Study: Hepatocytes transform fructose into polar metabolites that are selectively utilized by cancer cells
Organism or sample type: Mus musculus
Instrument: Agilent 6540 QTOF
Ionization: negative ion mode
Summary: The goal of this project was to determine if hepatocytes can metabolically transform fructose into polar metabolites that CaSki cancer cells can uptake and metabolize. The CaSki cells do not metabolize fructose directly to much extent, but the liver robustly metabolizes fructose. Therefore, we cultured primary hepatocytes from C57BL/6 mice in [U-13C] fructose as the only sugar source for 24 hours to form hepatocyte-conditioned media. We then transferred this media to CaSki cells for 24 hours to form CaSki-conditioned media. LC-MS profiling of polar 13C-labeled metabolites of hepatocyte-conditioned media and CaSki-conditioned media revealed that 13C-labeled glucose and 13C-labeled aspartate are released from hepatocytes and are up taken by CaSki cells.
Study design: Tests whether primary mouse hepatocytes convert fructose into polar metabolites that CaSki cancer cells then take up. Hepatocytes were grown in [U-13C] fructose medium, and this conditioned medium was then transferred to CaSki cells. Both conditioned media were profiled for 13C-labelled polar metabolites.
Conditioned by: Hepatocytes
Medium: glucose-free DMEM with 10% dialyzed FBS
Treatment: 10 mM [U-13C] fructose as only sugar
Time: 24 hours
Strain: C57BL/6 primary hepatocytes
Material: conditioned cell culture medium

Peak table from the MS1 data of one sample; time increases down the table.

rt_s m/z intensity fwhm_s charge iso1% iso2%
832 564.928 7.2e2 10 - - -
833 252.938 1.0e3 82 - - -
834 210.994 2.0e3 14 - - -
834 60.996 9.0e2 7 - - -
835 338.975 1.7e3 28 - - -
835 241.003 1.1e3 32 - - -
835 348.874 8.0e2 19 - - -
836 196.941 2.0e3 11 - - -
836 149.012 1.1e3 10 - - -
836 125.902 9.2e2 32 - - -
837 726.800 9.9e2 19 - - -
837 562.880 9.9e2 11 - - -
837 115.003 7.7e2 14 - - -
840 194.931 1.3e3 30 - - -
840 95.983 9.7e2 15 - - -
840 173.007 7.4e2 18 - - -
841 280.993 1.2e3 52 - - -
841 160.947 8.1e2 11 - - -
841 550.845 8.1e2 35 - - -
841 290.996 7.2e2 10 - - -
841 161.009 7.2e2 15 - - -
841 936.868 6.9e2 12 - - -
842 244.990 2.7e3 64 - - -
842 111.006 7.9e2 7 - - -
842 514.939 7.5e2 29 - - -
843 488.968 8.7e2 21 - - -
843 352.315 8.1e2 14 - - -
844 274.893 1.7e3 7 - - -
844 372.909 1.2e3 5 - - -
844 703.635 1.2e3 86 - - -
845 123.904 1.2e3 89 - - -
845 328.909 1.2e3 37 - - -
845 245.881 9.2e2 7 - - -
845 900.794 7.0e2 16 - - -
846 351.928 1.5e3 23 - - -
847 175.963 2.6e3 221 - - -
849 193.020 1.3e3 11 - - -
849 166.990 7.2e2 10 - - -
850 352.936 1.2e3 17 - - -
850 210.984 7.5e2 12 - - -
